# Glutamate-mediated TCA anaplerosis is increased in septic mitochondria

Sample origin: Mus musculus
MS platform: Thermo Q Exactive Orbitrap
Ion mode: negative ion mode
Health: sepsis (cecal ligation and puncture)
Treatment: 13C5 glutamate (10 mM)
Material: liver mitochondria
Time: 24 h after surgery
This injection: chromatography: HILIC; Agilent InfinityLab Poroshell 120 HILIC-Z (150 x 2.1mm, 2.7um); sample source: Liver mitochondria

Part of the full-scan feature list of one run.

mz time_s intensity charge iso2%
335.258 1844 2.0e5 - -
347.245 1845 7.1e5 1 -
546.285 1845 2.9e5 1 -
212.071 1846 2.5e5 - -
343.229 1846 2.5e5 - -
483.274 1846 2.4e5 - -
397.308 1847 2.1e5 - -
291.197 1847 2.7e5 - -
269.213 1848 3.7e6 1 -
550.460 1849 3.2e5 1 -
337.287 1849 2.1e5 - -
281.243 1849 6.4e5 - -
327.255 1849 3.9e5 1 -
321.244 1849 2.3e5 - -
653.302 1849 2.2e5 1 -
413.376 1850 3.2e6 1 4
297.244 1850 2.9e6 1 -
533.290 1850 1.1e6 1 -
526.461 1850 4.0e5 1 -
644.563 1850 3.7e5 1 -
353.216 1850 3.0e5 - -
457.402 1851 1.2e6 1 6
337.312 1851 2.0e6 1 3
337.206 1851 1.6e6 1 -
340.204 1851 1.6e6 1 -
362.238 1851 1.1e6 1 -
424.335 1851 2.8e5 - -
571.290 1852 2.5e6 1 6
301.161 1853 7.3e5 1 -
408.313 1853 2.6e5 - -
371.293 1853 2.1e5 - -
621.306 1854 7.5e5 1 -
319.229 1854 5.4e5 1 -
597.306 1854 5.2e5 1 -
249.187 1855 1.6e6 1 -
496.270 1857 5.8e5 - -
557.290 1857 1.0e6 1 -
450.360 1858 2.2e5 - -
226.190 1858 6.1e5 - -
522.285 1858 3.1e5 - -
299.260 1859 1.7e6 1 -
355.265 1859 7.3e5 1 -
386.238 1859 3.4e5 1 -
421.204 1860 5.5e5 1 -
210.150 1860 2.2e6 - -
299.235 1860 1.7e6 1 -
331.268 1860 1.4e6 1 -
674.184 1860 6.1e5 1 12
150.002 1860 5.9e5 - -
434.238 1860 3.5e5 - -
500.408 1860 2.8e5 1 -
646.189 1860 2.7e5 1 -
123.012 1860 2.2e5 - -
309.281 1861 4.7e6 1 2
413.376 1861 2.6e6 1 -
415.355 1861 1.9e6 1 3
213.187 1861 1.2e6 1 -
483.274 1861 8.4e5 1 -
428.282 1861 7.1e5 1 -
240.234 1861 6.2e5 1 -
440.387 1861 2.6e5 1 -
272.224 1861 3.5e5 - -
745.649 1861 1.9e5 1 -
212.166 1862 6.5e5 1 -
591.293 1862 2.2e5 1 -
339.212 1862 3.1e5 1 -
405.288 1864 4.8e6 1 3
441.265 1864 4.5e5 1 32
468.284 1864 4.3e5 1 -
461.153 1864 2.5e5 - -
393.286 1864 2.4e5 - -
335.246 1865 2.2e6 1 -
381.233 1865 8.7e5 1 -
401.132 1865 5.2e5 1 13
236.178 1865 2.0e5 - -
455.329 1865 2.4e6 1 5
400.308 1866 1.9e5 - -
225.187 1867 3.8e6 - -
142.124 1867 3.2e5 - -
371.318 1867 2.1e5 - -
599.360 1868 5.2e5 1 -
597.306 1868 2.9e6 1 6
388.254 1868 2.1e6 1 5
582.379 1868 7.6e5 1 -
554.528 1868 2.9e5 - -
443.387 1868 2.4e5 - -
653.302 1869 2.5e5 1 -
403.319 1870 1.9e5 - -
323.169 1871 3.5e5 1 -
269.249 1871 1.7e6 1 -
345.244 1871 1.2e6 1 -
269.261 1871 8.4e5 1 -
391.264 1871 1.9e5 - -
415.308 1873 3.6e6 1 3
428.351 1873 6.0e5 1 -
425.259 1873 3.5e5 1 -
368.329 1874 5.6e5 1 -
213.187 1874 2.4e6 1 -
559.306 1874 3.5e5 1 -
150.002 1874 2.0e5 - -
